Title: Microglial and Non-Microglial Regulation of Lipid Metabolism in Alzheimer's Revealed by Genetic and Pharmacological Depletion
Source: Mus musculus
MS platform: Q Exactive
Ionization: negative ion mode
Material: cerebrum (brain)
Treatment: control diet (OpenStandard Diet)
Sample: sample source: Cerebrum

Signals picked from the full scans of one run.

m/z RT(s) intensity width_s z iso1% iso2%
834.565 188 2.4e4 4 - - -
750.933 188 2.2e4 13 - - -
767.396 188 2.1e4 17 - - -
880.606 188 2.1e4 11 - - -
683.468 188 1.7e4 16 - - -
769.391 188 1.7e4 30 - - -
866.588 188 1.6e4 11 - - -
714.468 188 1.6e4 5 - - -
854.931 188 1.5e4 9 - - -
830.588 188 1.4e4 9 - - -
747.495 188 1.4e4 13 - - -
933.919 188 1.4e4 4 - - -
730.544 188 1.4e4 5 - - -
735.977 189 4.8e4 6 - - -
809.515 189 4.6e4 5 - - -
567.948 189 3.5e4 7 - - -
818.528 189 3.0e4 19 1 60 -
762.999 189 2.5e4 34 - - -
558.953 189 2.4e4 6 - - -
956.919 189 2.1e4 13 - - -
695.462 189 2.0e4 21 - - -
678.400 189 2.0e4 4 - - -
862.554 189 2.0e4 19 - - -
621.353 189 2.0e4 19 - - -
850.927 189 1.7e4 16 - - -
661.427 189 1.7e4 3 - - -
752.006 189 1.7e4 4 - - -
638.228 189 1.6e4 5 - - -
870.619 189 1.6e4 5 - - -
640.946 189 1.5e4 24 - - -
823.542 189 1.2e4 4 - - -
679.074 189 1.2e4 5 - - -
747.477 189 4.4e4 9 2 85 -
864.566 189 4.1e4 21 1 41 -
893.618 189 2.6e4 26 - - -
700.497 189 2.5e4 12 - - -
771.529 189 2.2e4 16 - - -
793.435 189 1.9e4 19 - - -
785.549 189 1.9e4 21 - - -
712.482 189 1.7e4 10 - - -
818.579 189 1.6e4 7 - - -
683.499 189 1.6e4 4 - - -
954.924 189 1.5e4 8 - - -
630.958 189 1.5e4 4 - - -
890.949 189 1.5e4 4 - - -
976.420 189 1.4e4 11 - - -
654.945 189 1.4e4 15 - - -
713.491 190 3.0e4 5 - - -
834.564 190 2.3e4 8 - - -
852.572 190 2.3e4 14 - - -
843.591 190 2.1e4 23 - - -
962.970 190 1.9e4 10 - - -
860.540 190 1.9e4 8 - - -
908.940 190 1.9e4 12 - - -
733.484 190 1.8e4 17 - - -
644.957 190 1.8e4 4 - - -
724.264 190 1.5e4 19 - - -
696.477 190 1.3e4 6 - - -
727.525 190 1.2e4 3 - - -
876.427 190 2.9e4 5 - - -
676.945 190 2.9e4 12 - - -
593.284 190 2.8e4 13 - - -
793.500 190 1.4e4 3 - - -
859.426 191 1.7e4 9 - - -
657.532 191 1.6e4 6 - - -
959.420 192 1.8e4 9 - - -
902.599 194 2.1e4 17 - - -
795.514 194 1.7e4 15 - - -
607.359 194 1.5e4 5 - - -
717.524 194 1.4e4 14 - - -
971.939 194 1.2e4 10 - - -
848.495 194 1.2e4 3 - - -
766.393 194 3.0e4 13 - - -
729.541 194 2.1e4 5 - - -
691.943 194 1.6e4 10 - - -
653.306 194 1.6e4 7 - - -
927.933 194 1.6e4 8 - - -
620.918 194 1.5e4 8 - - -
843.431 194 1.2e4 6 - - -
836.940 194 1.1e4 4 - - -
815.561 195 3.8e4 12 - - -
784.483 195 3.0e4 23 - - -
838.538 195 2.1e4 15 - - -
768.953 195 1.9e4 6 - - -
920.921 195 1.8e4 12 - - -
787.565 195 1.8e4 6 - - -
629.489 195 1.7e4 11 - - -
659.443 195 1.5e4 7 - - -
940.945 195 1.5e4 7 - - -
751.525 195 1.4e4 4 - - -
782.532 195 1.4e4 8 - - -
792.527 195 1.4e4 10 - - -
796.444 195 1.4e4 5 - - -
823.541 195 1.2e4 4 - - -
712.367 195 1.1e4 5 - - -
821.563 195 1.1e4 4 - - -
892.530 195 4.6e4 17 - - -
725.489 195 4.3e4 7 - - -
760.484 195 4.0e4 18 - - -
802.557 195 3.8e4 5 1 48 -
749.529 195 3.2e4 32 - - -
717.938 195 3.1e4 6 - - -
833.549 195 2.9e4 22 - - -
834.566 195 2.6e4 7 - - -
716.520 195 2.6e4 9 - - -
737.441 195 2.1e4 7 - - -
678.401 195 2.1e4 12 - - -
774.526 195 2.1e4 6 - - -
745.555 195 1.9e4 13 - - -
893.487 195 1.7e4 9 - - -
870.619 195 1.7e4 13 - - -
779.575 195 1.7e4 8 - - -
602.507 195 1.7e4 25 - - -
729.560 195 1.7e4 17 - - -
864.613 195 1.7e4 5 - - -
659.535 195 1.6e4 11 - - -
757.382 195 1.6e4 9 - - -
712.985 195 1.5e4 21 - - -
992.416 195 1.2e4 4 - - -
744.432 196 2.3e4 18 - - -
661.544 196 2.1e4 23 - - -
890.948 196 1.6e4 3 - - -
784.504 196 1.6e4 19 - - -
734.467 196 1.5e4 8 - - -
944.802 196 1.3e4 6 - - -
725.451 196 1.1e4 4 - - -
842.544 197 2.0e4 17 - - -
639.297 197 1.8e4 21 - - -
943.504 197 1.6e4 5 - - -
723.977 197 3.0e4 11 - - -
759.475 197 2.3e4 28 - - -
841.499 199 2.2e4 14 - - -
658.379 199 1.9e4 12 - - -
766.513 199 1.9e4 10 - - -
860.523 199 1.8e4 4 - - -
777.511 199 1.7e4 3 - - -
774.496 199 1.7e4 15 - - -
751.525 199 1.6e4 6 - - -
724.944 199 1.6e4 17 - - -
675.484 199 1.5e4 10 - - -
903.639 199 1.2e4 6 - - -
807.548 199 4.3e4 21 - - -
824.572 199 2.4e4 9 - - -
759.976 199 2.3e4 12 - - -
809.550 199 2.3e4 8 - - -
900.924 199 2.2e4 3 - - -
798.481 199 1.9e4 5 - - -
889.558 199 1.9e4 7 - - -
871.531 199 1.8e4 34 - - -
818.579 199 1.6e4 24 - - -
641.945 199 1.6e4 20 - - -
684.942 199 1.6e4 3 - - -
677.790 199 1.2e4 17 - - -
751.502 200 2.6e4 19 - - -
665.349 200 2.4e4 3 - - -
859.426 200 1.9e4 7 - - -
658.442 200 1.7e4 18 1 62 -
729.560 200 1.5e4 10 - - -
702.468 200 1.5e4 8 - - -
825.452 200 1.5e4 15 - - -
649.277 200 1.4e4 6 - - -
657.520 200 1.3e4 8 - - -
668.961 200 1.2e4 6 - - -
843.530 200 1.1e4 5 - - -
851.524 200 1.6e4 22 - - -
734.969 201 2.1e4 7 - - -
809.430 201 1.5e4 3 - - -
680.360 201 1.5e4 6 - - -
629.371 201 1.4e4 7 - - -
872.838 201 1.1e4 12 - - -
740.939 201 1.1e4 4 - - -
750.934 202 1.3e4 9 - - -
757.382 202 1.3e4 9 - - -
804.536 202 1.2e4 7 - - -
861.942 202 1.1e4 7 - - -
830.530 202 1.4e4 8 - - -
770.950 202 1.3e4 6 - - -
776.556 203 2.6e4 8 - - -
767.935 203 1.8e4 16 - - -
654.945 203 1.4e4 8 - - -
577.439 203 1.3e4 6 - - -
993.924 203 1.3e4 5 - - -
767.396 203 1.2e4 6 - - -
610.954 203 1.2e4 5 - - -
571.108 203 1.2e4 6 - - -
712.483 203 2.1e4 8 - - -
920.922 204 1.6e4 9 - - -
940.946 204 1.5e4 6 - - -
747.495 204 1.4e4 6 - - -
819.515 205 1.5e4 21 - - -
593.407 205 1.4e4 4 - - -
804.572 206 1.9e4 14 - - -
792.527 206 1.7e4 6 - - -
840.951 206 1.1e4 4 - - -
890.949 206 1.1e4 6 - - -
826.549 206 1.0e4 5 - - -
618.964 207 9.8e3 7 - - -
804.952 207 1.2e4 7 - - -
568.967 207 9.2e3 5 - - -
737.441 208 1.6e4 15 - - -
